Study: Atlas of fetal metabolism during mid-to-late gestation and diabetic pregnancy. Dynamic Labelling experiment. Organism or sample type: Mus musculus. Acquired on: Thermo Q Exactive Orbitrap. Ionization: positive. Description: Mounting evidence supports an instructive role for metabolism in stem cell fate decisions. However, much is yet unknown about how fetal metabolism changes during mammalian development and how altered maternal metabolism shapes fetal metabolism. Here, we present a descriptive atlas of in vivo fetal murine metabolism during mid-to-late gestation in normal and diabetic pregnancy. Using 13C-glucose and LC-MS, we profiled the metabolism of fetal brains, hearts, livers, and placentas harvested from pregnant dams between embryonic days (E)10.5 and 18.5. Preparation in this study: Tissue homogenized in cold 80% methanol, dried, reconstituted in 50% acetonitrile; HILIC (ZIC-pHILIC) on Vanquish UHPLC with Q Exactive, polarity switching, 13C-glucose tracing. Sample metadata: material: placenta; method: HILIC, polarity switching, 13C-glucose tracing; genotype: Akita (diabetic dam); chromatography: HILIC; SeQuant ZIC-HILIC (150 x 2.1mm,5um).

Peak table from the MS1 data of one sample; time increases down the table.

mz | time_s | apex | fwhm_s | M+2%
239.1126 | 691 | 6.0e3 | 17 | -
324.8975 | 691 | 3.7e3 | 89 | -
97.0762 | 691 | 3.4e3 | 110 | -
398.8381 | 691 | 3.0e3 | 27 | -
314.1778 | 691 | 3.0e3 | 86 | -
199.0957 | 691 | 2.9e3 | 68 | -
445.1172 | 691 | 2.8e3 | 41 | -
452.3194 | 691 | 2.8e3 | 24 | -
130.0496 | 694 | 6.3e4 | 24 | -
147.0759 | 694 | 4.4e4 | 27 | -
146.1171 | 694 | 3.4e4 | 21 | -
348.0685 | 694 | 2.7e4 | 17 | -
203.0519 | 694 | 2.5e4 | 27 | -
230.0947 | 694 | 2.4e4 | 17 | -
364.1194 | 694 | 2.2e4 | 14 | -
202.0677 | 694 | 2.2e4 | 27 | -
148.0599 | 694 | 1.6e4 | 31 | -
137.0453 | 694 | 1.5e4 | 24 | -
342.1375 | 694 | 1.5e4 | 17 | -
158.1171 | 694 | 1.4e4 | 52 | -
169.9852 | 694 | 1.4e4 | 17 | -
119.0832 | 694 | 1.0e4 | 24 | -
84.0447 | 694 | 1.0e4 | 185 | -
138.0545 | 694 | 9.4e3 | 82 | -
163.1089 | 694 | 8.3e3 | 21 | -
370.1393 | 694 | 7.4e3 | 24 | -
198.1230 | 694 | 7.0e3 | 41 | -
148.0034 | 694 | 5.5e3 | 24 | -
156.0416 | 694 | 5.3e3 | 168 | -
166.0857 | 694 | 5.1e3 | 86 | -
262.1424 | 694 | 3.3e3 | 82 | -
103.0390 | 694 | 3.1e3 | 24 | -
138.0657 | 694 | 2.8e3 | 61 | -
123.9641 | 694 | 2.8e3 | 27 | -
176.9609 | 694 | 2.6e3 | 72 | -
212.1636 | 694 | 2.6e3 | 141 | -
215.1017 | 694 | 2.6e3 | 48 | -
141.1018 | 694 | 2.4e3 | 41 | -
356.2466 | 697 | 8.1e3 | 21 | -
294.2050 | 697 | 2.3e3 | 86 | -
350.2268 | 701 | 4.1e4 | 21 | 10
290.8828 | 701 | 8.6e3 | 99 | -
112.1088 | 701 | 8.2e3 | 75 | -
146.9251 | 701 | 6.2e3 | 109 | -
204.9124 | 701 | 2.2e3 | 14 | -
175.1435 | 705 | 8.5e3 | 21 | -
160.9009 | 705 | 8.4e3 | 34 | -
242.8775 | 705 | 4.7e3 | 120 | -
149.0956 | 705 | 2.0e3 | 51 | -
168.9455 | 708 | 2.7e4 | 127 | -
190.1563 | 708 | 9.6e3 | 17 | -
144.1379 | 708 | 9.0e3 | 37 | -
446.8423 | 708 | 3.5e3 | 48 | -
96.0446 | 708 | 2.9e3 | 82 | -
130.9574 | 708 | 2.8e3 | 65 | -
208.9381 | 708 | 2.3e3 | 51 | -
340.8805 | 711 | 1.3e4 | 116 | -
184.8883 | 711 | 7.9e3 | 45 | -
362.0214 | 711 | 5.8e3 | 123 | -
422.8652 | 711 | 5.1e3 | 116 | -
204.9218 | 711 | 3.4e3 | 72 | -
318.8986 | 711 | 3.2e3 | 55 | -
101.0791 | 711 | 2.9e3 | 68 | -
364.8642 | 711 | 2.6e3 | 27 | -
402.0137 | 711 | 2.4e3 | 27 | -
256.9323 | 711 | 2.3e3 | 17 | -
130.0317 | 711 | 1.8e3 | 20 | -
250.8908 | 715 | 1.0e4 | 127 | -
344.8906 | 715 | 5.5e3 | 133 | -
218.9356 | 715 | 5.4e3 | 116 | -
224.8803 | 715 | 4.7e3 | 44 | -
240.9174 | 715 | 4.2e3 | 120 | -
140.0702 | 715 | 3.7e3 | 75 | -
426.8386 | 715 | 2.8e3 | 65 | -
162.9064 | 715 | 2.7e3 | 14 | -
88.1123 | 718 | 2.4e4 | 27 | -
322.9088 | 718 | 6.9e3 | 123 | -
300.8835 | 718 | 5.0e3 | 120 | -
366.8722 | 721 | 5.1e3 | 120 | -
326.8797 | 721 | 3.8e3 | 120 | -
360.8626 | 721 | 3.3e3 | 102 | -
381.8782 | 721 | 2.7e3 | 27 | -
128.0815 | 721 | 2.1e3 | 58 | -
143.0391 | 725 | 5.7e4 | 150 | -
380.8728 | 725 | 5.9e3 | 93 | -
202.9329 | 725 | 5.1e3 | 85 | -
356.8540 | 725 | 3.6e3 | 65 | -
234.9168 | 728 | 4.7e4 | 127 | -
274.9090 | 728 | 3.0e4 | 120 | -
296.0503 | 728 | 8.0e3 | 126 | -
184.9192 | 728 | 5.9e3 | 85 | -
357.9876 | 728 | 3.6e3 | 82 | -
78.9560 | 728 | 3.0e3 | 110 | -
227.1998 | 728 | 2.7e3 | 64 | -
228.0056 | 728 | 2.4e3 | 44 | -
173.0915 | 728 | 2.4e3 | 34 | -
487.2110 | 732 | 3.0e4 | 24 | -
347.1409 | 732 | 2.5e4 | 27 | -
509.1931 | 732 | 8.1e3 | 21 | -
391.1045 | 732 | 3.3e3 | 17 | -
